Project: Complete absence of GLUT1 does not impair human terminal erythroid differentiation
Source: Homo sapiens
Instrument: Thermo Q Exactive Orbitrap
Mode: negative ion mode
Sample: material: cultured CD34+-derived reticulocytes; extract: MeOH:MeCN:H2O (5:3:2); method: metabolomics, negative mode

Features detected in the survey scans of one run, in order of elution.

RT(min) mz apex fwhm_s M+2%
3.20 141.0907 6.4e3 2 -
3.20 84.0268 1.1e4 20 -
3.20 128.9315 1.1e4 7 -
3.20 217.8533 8.8e3 5 -
3.20 596.3475 7.0e3 3 -
3.20 243.0871 6.0e3 4 -
3.21 297.1527 7.0e4 38 -
3.21 118.0144 2.4e4 45 -
3.21 68.9941 2.3e4 42 -
3.21 125.8987 1.7e4 7 -
3.21 706.5713 1.5e4 12 -
3.21 135.9437 1.1e4 14 -
3.21 327.1802 1.1e4 10 -
3.21 227.0143 1.0e4 47 -
3.21 227.1647 8.7e3 3 -
3.21 112.0389 8.3e3 10 -
3.21 255.1963 8.3e3 15 -
3.21 227.0919 8.1e3 9 -
3.21 112.0025 7.1e3 7 -
3.22 775.5489 2.9e4 9 -
3.22 295.2640 1.9e4 4 -
3.22 152.0341 7.5e3 5 -
3.22 299.1495 7.5e3 8 -
3.24 715.5113 7.3e3 5 -
3.24 273.0978 7.0e3 4 -
3.24 213.0762 7.5e3 12 -
3.26 198.0633 8.5e3 3 -
3.26 786.5290 7.9e3 8 -
3.26 194.0484 6.8e3 4 -
3.26 804.6126 6.6e3 4 -
3.26 152.0010 6.4e3 6 -
3.27 578.3460 2.2e4 7 -
3.27 125.8984 1.6e4 4 -
3.27 571.1111 1.1e4 3 -
3.27 794.5737 9.0e3 2 -
3.27 271.1186 8.2e3 6 -
3.27 832.6066 8.1e3 4 -
3.27 110.8975 7.0e3 6 -
3.27 721.1468 6.4e3 4 -
3.27 671.4477 6.1e3 3 -
3.27 476.3853 8.6e3 5 -
3.27 80.9635 6.6e3 6 -
3.27 748.5679 6.3e3 3 -
3.28 243.1598 9.6e3 21 -
3.28 672.4541 8.0e3 12 -
3.28 259.1184 7.5e3 4 -
3.28 163.0421 6.5e3 4 -
3.28 237.1492 6.4e3 5 -
3.28 141.0907 5.9e3 3 -
3.29 99.0072 9.0e3 19 -
3.29 325.3110 7.3e3 3 -
3.29 130.0941 6.4e3 8 -
3.31 369.2673 5.2e3 2 -
3.32 130.9428 8.2e3 13 -
3.32 229.1440 6.9e3 5 -
3.32 295.2640 1.9e4 3 -
3.32 183.0037 7.7e3 3 -
3.34 131.9888 1.8e4 48 -
3.34 231.0869 1.0e4 29 -
3.34 207.1051 8.1e3 5 -
3.34 423.0737 7.3e3 8 -
3.34 175.0421 7.0e3 3 -
3.34 90.0082 6.7e3 3 -
3.34 140.0340 6.2e3 3 -
3.34 371.1377 8.6e3 9 -
3.34 111.0437 7.9e3 4 -
3.34 160.9421 6.8e3 8 -
3.34 112.0025 6.7e3 2 -
3.34 671.9493 6.5e3 2 -
3.34 144.0442 6.5e3 5 -
3.35 369.3008 2.5e4 3 -
3.35 85.0027 6.0e3 7 -
3.36 547.2501 1.2e4 2 -
3.36 116.9710 1.1e4 13 -
3.36 275.1682 8.6e3 14 -
3.36 111.0073 8.4e3 24 -
3.36 454.2732 7.5e3 6 -
3.36 239.1284 1.1e4 32 -
3.36 150.0006 9.2e3 11 -
3.36 138.8588 7.7e3 13 -
3.36 822.6497 6.6e3 4 -
3.37 339.1997 7.4e4 39 -
3.37 122.9742 2.4e4 45 -
3.37 158.9106 1.9e4 38 -
3.37 137.9852 1.8e4 41 -
3.37 470.2608 1.2e4 26 -
3.37 136.9899 1.0e4 19 -
3.37 267.1435 9.1e3 26 -
3.37 422.3275 8.8e3 5 -
3.37 561.4372 6.5e3 5 -
3.38 168.9882 2.1e4 38 -
3.38 112.0389 6.7e3 3 -
3.38 160.9102 2.0e4 32 -
3.38 393.2960 1.7e4 11 -
3.38 87.0184 8.9e3 6 -
3.38 255.0875 8.6e3 27 -
3.38 611.3292 6.8e3 3 -
3.38 299.1494 6.3e3 7 -
3.38 307.2021 6.2e3 10 -
3.38 215.0321 6.1e3 2 -
